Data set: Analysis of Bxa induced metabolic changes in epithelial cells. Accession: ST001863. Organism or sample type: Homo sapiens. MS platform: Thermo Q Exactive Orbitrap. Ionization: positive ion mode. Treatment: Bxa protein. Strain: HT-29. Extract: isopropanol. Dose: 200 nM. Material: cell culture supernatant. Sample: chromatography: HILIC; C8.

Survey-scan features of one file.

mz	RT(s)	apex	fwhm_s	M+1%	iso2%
553.558	257	2.0e4	36	-	-
499.058	257	2.0e5	43	-	-
554.058	257	1.7e5	48	57	-
614.484	257	7.1e4	24	39	-
153.041	257	4.0e4	11	-	-
419.553	257	3.5e4	39	-	-
392.052	257	2.9e4	35	-	-
367.548	257	2.6e4	35	-	-
557.446	257	2.0e4	18	-	-
714.066	258	1.3e5	54	-	-
364.552	258	4.5e4	41	-	-
557.053	258	2.7e4	31	-	-
79.008	258	2.1e4	94	-	-
552.061	258	2.1e5	49	-	-
551.062	258	1.4e5	53	-	-
718.059	258	3.7e4	50	-	-
285.083	258	3.7e4	12	-	-
608.060	258	2.4e4	35	-	-
420.551	259	2.7e4	35	-	-
365.551	259	5.4e4	43	-	-
353.048	259	3.4e4	29	-	-
311.133	259	2.1e4	3	-	-
366.549	259	4.9e4	34	-	-
337.052	259	4.7e4	33	-	-
100.076	260	5.0e4	8	-	-
687.216	260	4.4e4	4	39	-
288.299	261	2.3e4	7	-	-
445.056	261	4.5e4	42	-	-
353.117	261	5.7e4	6	19	-
600.469	261	4.0e4	40	-	-
341.046	261	4.0e4	34	-	-
181.038	262	1.3e5	44	-	-
312.547	262	3.0e4	23	-	-
243.098	262	2.6e4	10	-	-
544.175	262	2.5e4	7	-	-
288.282	263	2.2e4	4	-	-
230.047	263	7.6e4	47	-	-
181.038	264	1.4e5	14	-	-
232.044	264	1.0e5	45	-	-
339.049	264	8.4e4	37	-	-
234.041	264	4.7e4	39	-	-
194.070	264	3.7e4	37	-	-
196.067	264	3.5e4	31	-	-
309.116	265	9.0e4	4	21	-
309.137	265	7.5e4	3	-	-
325.113	265	3.7e4	4	-	-
323.117	265	2.3e4	3	-	-
205.928	265	2.0e4	14	-	-
198.185	266	2.2e5	9	-	-
309.150	266	2.2e4	2	-	-
323.095	266	3.0e4	4	-	-
325.113	267	6.1e4	2	-	-
288.299	267	3.3e4	5	-	-
310.140	267	2.4e4	3	-	-
617.247	268	6.6e4	6	-	-
77.282	268	4.6e4	11	-	-
369.168	268	4.1e4	11	-	-
322.122	268	4.0e4	23	-	-
310.140	268	2.6e4	3	-	-
331.109	268	1.8e5	8	-	-
345.085	268	1.3e5	14	-	-
158.027	268	1.0e5	11	-	-
325.113	268	7.3e4	1	-	-
263.121	268	6.9e4	11	-	-
615.231	268	6.9e4	9	33	-
360.086	268	5.9e4	11	-	-
399.023	268	5.6e4	7	-	-
77.281	268	5.3e4	11	-	-
312.134	268	2.3e4	9	-	-
173.453	268	2.2e4	6	-	-
71.037	269	2.9e4	47	-	-
128.053	269	3.4e4	11	-	-
332.112	270	2.7e4	9	-	-
309.137	270	1.7e5	7	16	-
196.170	270	1.5e5	9	-	-
361.080	270	1.4e5	11	15	-
404.141	270	2.2e4	9	-	-
313.546	270	2.2e4	22	-	-
618.250	270	2.0e4	6	-	-
174.058	270	6.5e4	11	-	-
344.092	270	6.2e4	13	-	-
658.511	270	4.8e4	27	-	-
203.053	270	4.7e4	11	-	-
376.110	270	2.4e4	12	-	-
346.088	270	2.3e4	10	-	-
235.108	270	2.2e4	16	-	-
368.164	271	2.1e5	13	-	-
309.117	271	2.1e5	9	17	-
198.185	271	1.9e5	2	-	-
89.507	271	5.1e4	8	-	-
323.095	271	5.0e4	9	-	-
288.280	271	4.1e4	3	-	-
230.141	271	1.0e5	11	14	-
158.027	271	1.3e5	3	-	-
233.092	271	6.2e4	14	-	-
177.102	272	1.0e5	14	-	-
327.118	272	6.4e4	14	-	-
323.117	272	4.3e4	7	-	-
325.141	272	4.1e4	13	-	-
652.516	272	3.1e4	8	-	-
510.137	272	2.1e4	7	-	-
309.137	272	1.6e5	4	16	-
279.116	272	6.3e4	20	-	-
326.105	272	4.4e4	12	-	-
310.550	273	2.3e4	4	-	-
275.139	273	2.2e4	14	-	-
309.118	273	1.0e5	4	-	-
311.549	273	3.4e4	12	-	-
246.160	273	2.1e4	13	-	-
550.629	274	4.2e4	2	46	-
288.280	274	4.2e4	2	-	-
341.117	274	3.6e4	12	-	-
321.091	274	2.3e4	11	-	-
309.138	274	1.1e5	5	-	-
309.142	274	5.8e4	7	-	-
323.118	274	3.4e4	8	-	-
308.115	274	3.4e4	16	-	-
309.143	274	3.1e4	3	-	-
309.147	274	2.5e4	6	-	-
178.086	275	1.4e5	8	11	-
182.081	275	5.3e4	5	-	-
288.280	275	5.6e4	6	-	-
644.495	275	3.1e4	30	-	-
323.095	275	2.4e4	9	-	-
198.185	276	2.0e5	4	-	-
288.298	276	4.3e4	9	-	-
420.348	278	4.0e4	7	29	-
688.521	278	2.4e4	20	-	-
323.097	278	2.1e4	6	-	-
702.537	278	3.0e4	15	41	-
137.046	278	2.1e4	8	-	-
316.310	278	2.1e4	7	-	-
174.055	278	1.1e5	7	-	-
198.185	279	2.0e5	5	-	-
158.027	279	1.2e5	8	-	-
392.316	280	1.0e5	7	32	-
130.159	280	1.5e5	11	-	-
290.123	280	4.6e4	28	-	-
203.931	280	3.1e4	8	-	-
325.113	280	2.9e4	2	-	-
196.170	280	1.3e5	5	-	-
181.038	280	1.1e5	4	-	-
288.299	280	7.3e4	11	18	-
316.332	280	2.9e4	4	-	-
316.311	280	2.2e4	6	-	-
186.222	281	5.3e4	10	11	-
286.274	281	9.9e4	12	-	-
288.280	281	9.1e4	10	-	-
260.165	281	4.8e4	15	21	18
314.306	281	3.8e4	12	-	-
344.316	281	3.0e4	9	-	-
325.113	281	2.8e4	3	-	-
258.279	281	2.6e4	8	-	-
202.216	281	2.2e4	8	-	-
344.353	281	2.0e4	11	-	-
239.149	282	2.0e5	9	11	-
276.075	282	6.6e4	6	8	-
225.160	282	3.8e4	15	16	-
130.159	282	1.8e5	4	9	-
374.327	282	3.9e4	11	22	-
272.295	283	8.0e4	8	20	-
309.117	283	3.7e4	6	-	-
256.176	283	3.2e4	9	-	-
304.285	283	3.1e4	7	21	-
396.196	283	3.1e4	15	-	-
113.964	283	2.4e4	1	-	-
144.938	283	2.1e4	2	-	-
402.358	283	2.0e4	9	28	-
244.264	283	2.0e5	8	16	-
360.348	283	3.3e4	10	22	-
302.269	283	2.5e4	10	-	-
284.331	283	2.3e4	14	-	-
72.072	283	2.4e4	12	-	-
289.289	284	4.3e4	4	-	-
203.053	284	1.0e5	2	-	-
122.096	285	6.6e4	6	-	-
280.191	285	3.2e4	11	-	-
158.027	286	1.2e5	5	-	-
288.299	286	6.8e4	8	17	-
316.333	286	2.2e4	3	-	-
251.047	286	2.3e4	3	-	-
145.050	287	8.8e4	3	-	-
211.108	287	5.6e4	7	13	-
203.081	288	1.1e5	53	-	-
127.039	288	6.6e4	4	-	-
137.046	289	1.4e5	2	-	-
378.161	289	1.3e5	8	12	3
199.101	289	1.3e5	11	20	-
145.050	289	1.2e5	3	-	-
332.316	289	7.4e4	13	-	-
163.060	289	4.7e4	12	-	-
85.028	290	7.5e4	5	-	-
127.039	290	7.9e4	2	7	-
97.028	290	6.7e4	10	-	-
109.028	290	2.1e4	12	-	-
163.133	291	8.6e4	6	-	-
130.050	291	7.3e4	10	-	-
517.331	291	1.4e5	3	33	5
464.283	291	9.7e4	3	24	4
500.304	291	9.0e4	3	30	7
